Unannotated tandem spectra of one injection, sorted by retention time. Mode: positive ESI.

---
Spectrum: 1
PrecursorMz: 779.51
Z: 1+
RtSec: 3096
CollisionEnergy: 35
mzs: [236.32, 351.50, 412.16, 446.09, 467.12, 469.07, 477.40, 487.25, 494.49, 495.42, 497.08, 512.01, 522.08, 523.57, 580.82, 585.56, 596.53, 615.47, 629.11, 640.74, 646.75, 659.49, 660.41, 667.63, 677.55, 681.49, 705.30, 715.08, 719.27, 720.34, 721.38, 735.96, 743.35, 748.27, 757.36, 761.27]
intensities: [11.3, 6.6, 7.0, 7.8, 7.3, 7.1, 11.0, 17.7, 12.6, 7.2, 23.1, 8.6, 19.1, 7.7, 11.2, 10.4, 52.9, 6.7, 7.3, 12.4, 11.1, 15.0, 16.0, 31.4, 8.3, 36.5, 20.2, 16.2, 69.6, 100.0, 6.7, 9.1, 19.6, 6.6, 9.0, 37.2]

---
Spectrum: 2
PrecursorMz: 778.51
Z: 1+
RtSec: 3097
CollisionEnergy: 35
mzs: [281.19, 354.98, 372.85, 404.06, 429.87, 430.97, 441.36, 453.26, 463.39, 467.24, 468.12, 482.84, 485.26, 486.06, 493.04, 521.16, 533.05, 581.40, 595.34, 598.93, 599.69, 603.48, 604.92, 609.48, 614.24, 638.83, 659.48, 680.33, 698.59, 719.31, 720.02, 720.76, 731.82, 759.65, 760.46, 761.29]
intensities: [3.0, 8.1, 2.6, 2.8, 6.9, 4.3, 4.0, 2.8, 6.8, 13.2, 5.4, 3.4, 16.2, 6.2, 8.6, 7.8, 2.5, 2.4, 46.0, 8.9, 5.3, 3.1, 2.7, 5.9, 3.7, 4.6, 5.2, 2.8, 3.7, 100.0, 8.0, 2.3, 3.5, 13.0, 5.9, 4.0]

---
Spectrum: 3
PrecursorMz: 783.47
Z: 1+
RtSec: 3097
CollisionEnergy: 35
mzs: [315.17, 491.22, 492.21, 505.14, 519.38, 533.26, 621.28]
intensities: [6.3, 100.0, 2.9, 3.8, 2.8, 33.2, 2.4]

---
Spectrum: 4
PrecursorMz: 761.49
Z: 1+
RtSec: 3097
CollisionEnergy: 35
mzs: [477.27, 478.55, 504.43, 547.18, 548.00, 581.25, 649.43, 663.40, 743.24]
intensities: [2.4, 3.5, 2.1, 3.1, 2.1, 7.7, 2.1, 100.0, 9.7]

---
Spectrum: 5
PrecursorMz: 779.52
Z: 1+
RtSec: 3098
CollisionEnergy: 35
mzs: [303.15, 347.47, 372.10, 415.33, 417.97, 468.33, 469.38, 487.02, 494.97, 497.57, 498.89, 502.46, 534.40, 565.30, 569.12, 595.20, 596.41, 603.25, 609.33, 625.20, 649.50, 659.61, 666.95, 667.56, 675.20, 681.55, 692.55, 710.00, 711.12, 719.33, 720.39, 721.58, 733.24, 750.28, 760.73, 761.48]
intensities: [10.1, 9.2, 9.5, 7.6, 17.0, 6.7, 7.4, 8.1, 14.1, 15.4, 18.9, 9.7, 7.5, 19.4, 14.5, 18.7, 51.5, 15.7, 15.2, 7.9, 14.5, 12.7, 12.2, 12.4, 6.0, 8.3, 7.6, 9.2, 9.5, 45.4, 100.0, 8.4, 15.9, 30.5, 13.9, 16.1]

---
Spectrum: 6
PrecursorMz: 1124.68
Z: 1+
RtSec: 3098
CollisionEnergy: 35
mzs: [864.48, 995.54, 1038.61, 1065.78, 1066.56, 1096.63, 1106.02, 1106.65]
intensities: [2.8, 6.5, 5.4, 21.7, 100.0, 3.4, 7.8, 24.3]

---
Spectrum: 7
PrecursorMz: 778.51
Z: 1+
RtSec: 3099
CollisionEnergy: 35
mzs: [267.83, 281.19, 282.19, 284.05, 308.31, 325.17, 353.37, 374.46, 402.33, 422.10, 427.62, 437.50, 467.33, 470.19, 481.49, 484.85, 495.47, 496.23, 521.43, 527.01, 565.23, 572.23, 581.12, 595.45, 598.52, 603.53, 616.73, 649.86, 659.57, 666.64, 696.83, 719.29, 720.42, 745.39, 759.46, 760.52]
intensities: [4.7, 12.7, 4.3, 4.3, 9.1, 12.2, 5.0, 10.2, 4.5, 4.4, 3.6, 8.0, 4.6, 7.8, 5.4, 11.0, 9.0, 5.8, 4.9, 4.2, 6.4, 5.2, 5.8, 40.7, 4.9, 9.0, 4.9, 6.0, 8.9, 4.4, 4.9, 100.0, 4.7, 3.8, 19.2, 5.9]

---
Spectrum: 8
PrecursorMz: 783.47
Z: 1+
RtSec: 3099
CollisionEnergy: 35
mzs: [315.21, 491.24, 492.18, 505.16, 533.25]
intensities: [7.3, 100.0, 2.1, 3.3, 35.5]

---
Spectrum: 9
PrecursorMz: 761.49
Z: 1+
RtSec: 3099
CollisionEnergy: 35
mzs: [451.02, 547.18, 663.39, 743.13]
intensities: [3.2, 6.3, 100.0, 9.1]

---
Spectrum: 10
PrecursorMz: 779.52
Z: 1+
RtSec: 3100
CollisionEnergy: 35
mzs: [336.37, 347.21, 479.47, 482.37, 485.52, 487.16, 497.15, 499.35, 503.09, 534.25, 535.44, 568.84, 595.32, 596.26, 631.40, 633.31, 639.31, 641.03, 645.31, 659.68, 662.72, 665.63, 666.74, 677.59, 681.12, 692.89, 719.38, 720.46, 721.56, 723.34, 730.34, 732.22, 735.65, 743.50, 745.70, 747.37]
intensities: [10.3, 21.2, 7.3, 13.3, 10.4, 43.2, 24.3, 8.9, 11.1, 6.7, 7.7, 11.6, 29.7, 33.3, 10.5, 14.4, 6.5, 7.7, 10.5, 6.7, 22.7, 6.9, 11.4, 12.6, 11.5, 7.0, 44.9, 100.0, 6.6, 11.7, 15.0, 9.1, 7.8, 7.2, 8.8, 33.5]

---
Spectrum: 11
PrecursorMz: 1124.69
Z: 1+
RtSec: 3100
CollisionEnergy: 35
mzs: [864.48, 994.75, 995.60, 1038.67, 1062.75, 1065.74, 1066.63, 1096.65, 1105.76, 1106.64]
intensities: [2.2, 4.3, 6.8, 4.9, 2.1, 42.7, 100.0, 3.1, 9.1, 26.4]

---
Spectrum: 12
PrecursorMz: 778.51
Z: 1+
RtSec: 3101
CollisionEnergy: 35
mzs: [252.34, 283.02, 312.23, 353.44, 378.06, 389.09, 407.52, 426.24, 451.18, 465.50, 466.86, 467.50, 468.20, 485.15, 486.27, 492.87, 497.21, 498.27, 505.07, 520.43, 595.39, 597.86, 599.41, 615.46, 616.51, 640.40, 659.64, 666.54, 703.33, 719.24, 720.39, 721.70, 723.08, 745.52, 760.46, 761.29]
intensities: [7.8, 3.3, 3.6, 3.3, 3.3, 6.1, 3.3, 3.3, 4.4, 4.0, 3.5, 3.0, 3.7, 17.8, 4.9, 4.0, 7.3, 3.5, 3.2, 3.7, 28.9, 5.4, 3.1, 12.5, 3.6, 2.9, 4.0, 7.8, 2.9, 100.0, 9.7, 6.0, 3.7, 7.9, 4.0, 12.0]

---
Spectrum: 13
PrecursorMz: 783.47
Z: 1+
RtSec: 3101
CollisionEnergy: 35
mzs: [315.16, 491.25, 505.24, 519.31, 533.19]
intensities: [6.2, 100.0, 2.1, 2.2, 34.2]

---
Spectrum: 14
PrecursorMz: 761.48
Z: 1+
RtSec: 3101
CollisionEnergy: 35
mzs: [371.10, 459.37, 478.25, 581.50, 599.48, 645.43, 663.34, 742.84, 743.47]
intensities: [2.3, 2.0, 2.3, 2.5, 2.5, 4.6, 100.0, 4.0, 4.9]

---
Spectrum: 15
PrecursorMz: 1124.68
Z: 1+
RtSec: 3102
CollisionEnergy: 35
mzs: [863.49, 864.48, 994.59, 995.57, 1037.59, 1038.56, 1065.63, 1066.58, 1095.63, 1096.63, 1105.64, 1106.66]
intensities: [2.3, 2.1, 6.8, 7.3, 2.7, 4.5, 86.0, 100.0, 3.0, 4.5, 20.0, 26.1]

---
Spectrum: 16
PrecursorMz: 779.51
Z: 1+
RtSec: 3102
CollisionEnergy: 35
mzs: [281.06, 370.46, 419.38, 467.56, 472.38, 477.79, 482.20, 484.02, 487.20, 497.42, 522.97, 551.29, 595.39, 596.50, 599.30, 600.30, 605.53, 607.81, 610.37, 639.35, 661.55, 663.43, 667.41, 681.57, 703.34, 705.61, 708.09, 719.33, 720.27, 721.44, 743.28, 747.28, 751.82, 761.47, 763.70, 768.43]
intensities: [5.0, 4.3, 5.3, 23.8, 6.2, 7.2, 13.3, 4.7, 5.1, 23.8, 4.4, 4.3, 14.6, 20.6, 6.9, 12.2, 9.1, 4.1, 11.9, 8.6, 12.4, 5.2, 8.6, 39.3, 5.5, 14.7, 5.6, 28.1, 100.0, 10.2, 9.8, 21.8, 8.8, 34.0, 5.1, 16.9]

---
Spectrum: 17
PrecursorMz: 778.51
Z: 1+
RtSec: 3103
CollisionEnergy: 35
mzs: [282.50, 307.28, 311.12, 331.21, 339.02, 379.36, 411.11, 444.19, 446.93, 456.50, 468.25, 484.22, 486.19, 500.26, 502.24, 503.07, 504.81, 521.22, 538.35, 589.30, 595.43, 598.56, 606.42, 616.41, 621.24, 659.55, 666.52, 680.46, 692.38, 693.69, 719.30, 720.22, 733.72, 745.43, 760.02, 761.28]
intensities: [6.3, 4.0, 5.0, 4.5, 11.0, 5.0, 5.7, 4.9, 4.2, 4.4, 10.1, 4.2, 9.9, 5.4, 3.7, 4.7, 8.0, 5.2, 5.9, 6.4, 47.0, 5.1, 7.0, 6.2, 3.9, 10.5, 5.0, 13.3, 12.3, 7.0, 100.0, 8.4, 4.6, 3.9, 23.7, 11.3]

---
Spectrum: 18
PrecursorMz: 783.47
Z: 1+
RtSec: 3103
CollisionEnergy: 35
mzs: [315.15, 491.22, 492.20, 505.26, 533.24, 621.47]
intensities: [5.8, 100.0, 2.7, 2.3, 32.5, 2.1]

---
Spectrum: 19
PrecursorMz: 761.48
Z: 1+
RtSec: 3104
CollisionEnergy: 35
mzs: [546.97, 548.22, 565.30, 599.39, 663.34, 743.07]
intensities: [3.0, 2.1, 2.3, 3.9, 100.0, 5.3]

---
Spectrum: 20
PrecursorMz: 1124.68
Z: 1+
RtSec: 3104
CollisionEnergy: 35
mzs: [864.45, 994.51, 995.60, 1037.63, 1038.63, 1065.57, 1066.56, 1096.67, 1105.58, 1106.59]
intensities: [2.0, 4.3, 6.5, 2.2, 3.5, 55.6, 100.0, 3.8, 11.6, 24.9]

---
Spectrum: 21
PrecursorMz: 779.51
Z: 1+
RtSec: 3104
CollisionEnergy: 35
mzs: [283.29, 371.27, 399.52, 438.40, 459.12, 467.31, 468.12, 469.19, 475.20, 481.60, 485.87, 487.15, 496.57, 497.35, 500.16, 505.47, 595.86, 596.62, 617.22, 633.15, 638.95, 641.54, 660.39, 663.51, 679.44, 681.29, 702.90, 710.44, 719.06, 719.83, 720.53, 747.25, 751.38, 754.85, 761.45, 762.32]
intensities: [33.1, 13.1, 16.0, 15.2, 35.2, 27.9, 16.4, 13.7, 21.2, 16.2, 16.4, 31.3, 21.3, 60.9, 13.0, 15.6, 25.6, 71.2, 23.2, 15.3, 13.7, 19.4, 23.3, 46.6, 18.0, 19.8, 17.9, 16.4, 85.6, 59.9, 100.0, 43.3, 12.8, 20.5, 17.1, 23.7]

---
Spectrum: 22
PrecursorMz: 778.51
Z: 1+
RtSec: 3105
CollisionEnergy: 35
mzs: [259.89, 372.62, 405.63, 430.38, 431.28, 447.71, 467.15, 468.30, 485.28, 486.18, 496.55, 503.87, 504.49, 522.27, 533.24, 590.66, 595.26, 597.24, 613.16, 615.42, 619.16, 621.37, 659.42, 665.51, 666.32, 678.32, 683.11, 703.24, 719.30, 720.37, 731.94, 742.53, 745.26, 750.15, 760.06, 770.13]
intensities: [3.2, 8.9, 5.1, 6.5, 4.8, 6.4, 10.7, 2.8, 6.9, 7.4, 4.4, 8.4, 3.1, 4.2, 4.2, 3.1, 20.8, 3.5, 3.1, 11.2, 4.5, 3.6, 10.3, 3.9, 3.9, 3.2, 5.7, 3.1, 100.0, 8.3, 6.9, 18.2, 4.0, 4.2, 7.1, 3.9]

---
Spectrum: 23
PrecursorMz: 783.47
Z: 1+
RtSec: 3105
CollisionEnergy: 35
mzs: [315.27, 491.17, 492.17, 505.19, 533.24]
intensities: [4.6, 100.0, 2.0, 2.9, 33.3]

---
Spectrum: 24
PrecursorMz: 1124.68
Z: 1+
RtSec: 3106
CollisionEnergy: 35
mzs: [863.37, 994.57, 995.56, 1037.62, 1038.64, 1065.66, 1066.57, 1095.55, 1096.64, 1105.60, 1106.60]
intensities: [2.7, 8.0, 7.5, 3.3, 4.5, 88.2, 100.0, 3.2, 3.7, 19.8, 27.1]

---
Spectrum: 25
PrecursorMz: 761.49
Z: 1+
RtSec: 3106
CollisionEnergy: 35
mzs: [451.12, 469.36, 504.51, 547.25, 599.33, 621.45, 649.54, 663.40, 743.31]
intensities: [3.1, 3.6, 2.0, 3.0, 5.2, 2.2, 2.6, 100.0, 5.0]

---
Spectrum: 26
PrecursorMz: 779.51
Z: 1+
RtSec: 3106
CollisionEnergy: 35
mzs: [309.30, 369.39, 431.22, 467.19, 469.04, 472.10, 473.34, 476.92, 487.31, 497.26, 509.55, 517.47, 519.89, 553.33, 580.06, 595.34, 596.76, 616.14, 619.46, 639.76, 649.32, 656.56, 659.63, 660.92, 665.23, 667.42, 681.47, 705.72, 719.37, 720.22, 721.46, 735.22, 736.34, 745.89, 751.41, 761.38]
intensities: [10.2, 18.3, 10.8, 16.7, 30.9, 16.8, 14.5, 30.3, 31.3, 24.1, 11.5, 9.3, 11.8, 15.4, 13.0, 18.5, 34.0, 15.8, 20.6, 33.8, 19.9, 19.2, 70.8, 9.1, 18.5, 13.3, 49.4, 53.7, 100.0, 92.2, 40.1, 14.9, 14.7, 14.3, 17.8, 48.1]

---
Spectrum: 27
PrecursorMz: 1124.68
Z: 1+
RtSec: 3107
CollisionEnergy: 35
mzs: [864.51, 994.51, 995.51, 1038.63, 1065.54, 1066.58, 1095.66, 1096.72, 1105.70, 1106.63]
intensities: [2.1, 4.6, 7.4, 3.8, 50.8, 100.0, 2.1, 3.2, 14.5, 22.8]

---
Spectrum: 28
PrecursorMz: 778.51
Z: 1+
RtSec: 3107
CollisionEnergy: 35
mzs: [236.43, 245.07, 283.73, 373.18, 388.70, 411.25, 429.13, 429.77, 431.29, 453.51, 466.97, 468.14, 503.61, 504.81, 551.50, 566.34, 595.44, 601.69, 615.42, 616.35, 648.50, 659.50, 660.47, 666.52, 714.28, 719.16, 720.39, 731.28, 734.42, 740.11, 741.97, 742.92, 759.52, 760.52, 761.44, 770.30]
intensities: [4.2, 3.3, 4.2, 4.3, 6.9, 3.1, 6.4, 5.6, 2.9, 9.3, 4.5, 8.0, 2.8, 10.5, 3.3, 3.6, 26.5, 5.6, 4.8, 15.3, 2.9, 4.8, 4.4, 9.3, 4.7, 100.0, 32.0, 2.8, 6.8, 3.8, 3.4, 3.0, 7.6, 11.0, 4.1, 3.4]

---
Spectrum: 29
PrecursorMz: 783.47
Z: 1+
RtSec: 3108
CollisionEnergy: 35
mzs: [315.30, 491.18, 492.29, 505.24, 533.22]
intensities: [5.2, 100.0, 2.4, 2.3, 32.7]

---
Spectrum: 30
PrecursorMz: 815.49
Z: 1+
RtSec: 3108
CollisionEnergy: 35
mzs: [347.22, 481.23, 491.21, 565.23, 653.35, 731.39]
intensities: [16.7, 2.0, 100.0, 47.4, 3.2, 4.4]

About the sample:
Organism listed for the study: Arabidopsis thaliana
Acquired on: LTQ-FT (Thermo Fisher Scientific)
This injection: tissue: leaf; organism: Arabidopsis thaliana; isolate: KDRI2022_SE20_AT0001; genotype: wild-type
Project: Arabidopsis thaliana leaf metabolite analysis for a software test
Accession: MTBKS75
